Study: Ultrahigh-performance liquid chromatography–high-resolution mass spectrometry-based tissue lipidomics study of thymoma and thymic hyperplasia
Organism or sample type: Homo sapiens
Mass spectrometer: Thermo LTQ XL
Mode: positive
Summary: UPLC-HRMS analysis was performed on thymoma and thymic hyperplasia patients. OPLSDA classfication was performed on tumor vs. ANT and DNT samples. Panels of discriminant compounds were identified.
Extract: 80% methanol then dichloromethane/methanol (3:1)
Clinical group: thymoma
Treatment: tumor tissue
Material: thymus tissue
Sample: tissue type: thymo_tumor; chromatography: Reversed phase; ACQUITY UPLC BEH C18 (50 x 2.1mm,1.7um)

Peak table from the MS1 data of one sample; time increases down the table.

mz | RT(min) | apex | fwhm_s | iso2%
768.602 | 8.70 | 2.5e4 | 7 | -
726.544 | 8.71 | 4.5e4 | 18 | -
538.541 | 8.71 | 3.1e4 | 7 | -
757.552 | 8.71 | 1.6e4 | 13 | -
734.254 | 8.71 | 1.2e4 | 5 | -
521.510 | 8.73 | 5.5e4 | 13 | -
839.558 | 8.73 | 3.0e4 | 15 | -
823.600 | 8.73 | 2.2e4 | 12 | -
850.533 | 8.73 | 1.9e4 | 16 | -
538.493 | 8.73 | 1.8e4 | 10 | -
744.605 | 8.73 | 1.2e4 | 9 | -
762.539 | 8.74 | 6.0e4 | 13 | -
796.618 | 8.74 | 3.8e4 | 13 | -
734.444 | 8.74 | 3.1e4 | 15 | -
734.408 | 8.74 | 2.8e4 | 16 | -
734.289 | 8.74 | 1.7e4 | 4 | -
734.912 | 8.74 | 1.3e4 | 5 | -
734.618 | 8.76 | 1.0e5 | 18 | 24
752.557 | 8.76 | 7.6e4 | 15 | 16
780.585 | 8.76 | 4.5e4 | 11 | -
735.434 | 8.76 | 2.6e4 | 12 | -
734.793 | 8.76 | 2.6e4 | 7 | -
735.472 | 8.76 | 2.3e4 | 19 | -
734.808 | 8.76 | 2.1e4 | 4 | -
183.770 | 8.76 | 1.8e4 | 12 | -
736.888 | 8.76 | 1.6e4 | 11 | -
734.898 | 8.76 | 1.6e4 | 6 | -
734.890 | 8.76 | 1.5e4 | 10 | -
163.128 | 8.76 | 1.5e4 | 11 | -
734.874 | 8.76 | 1.5e4 | 6 | -
700.526 | 8.77 | 1.0e5 | 15 | -
735.645 | 8.77 | 4.1e4 | 7 | -
756.549 | 8.77 | 3.5e4 | 11 | -
760.398 | 8.77 | 2.2e4 | 4 | -
760.763 | 8.77 | 2.0e4 | 5 | -
735.448 | 8.77 | 1.8e4 | 11 | -
429.295 | 8.77 | 1.6e4 | 8 | -
734.959 | 8.77 | 1.3e4 | 10 | -
183.645 | 8.79 | 6.0e4 | 15 | -
838.555 | 8.79 | 5.2e4 | 14 | -
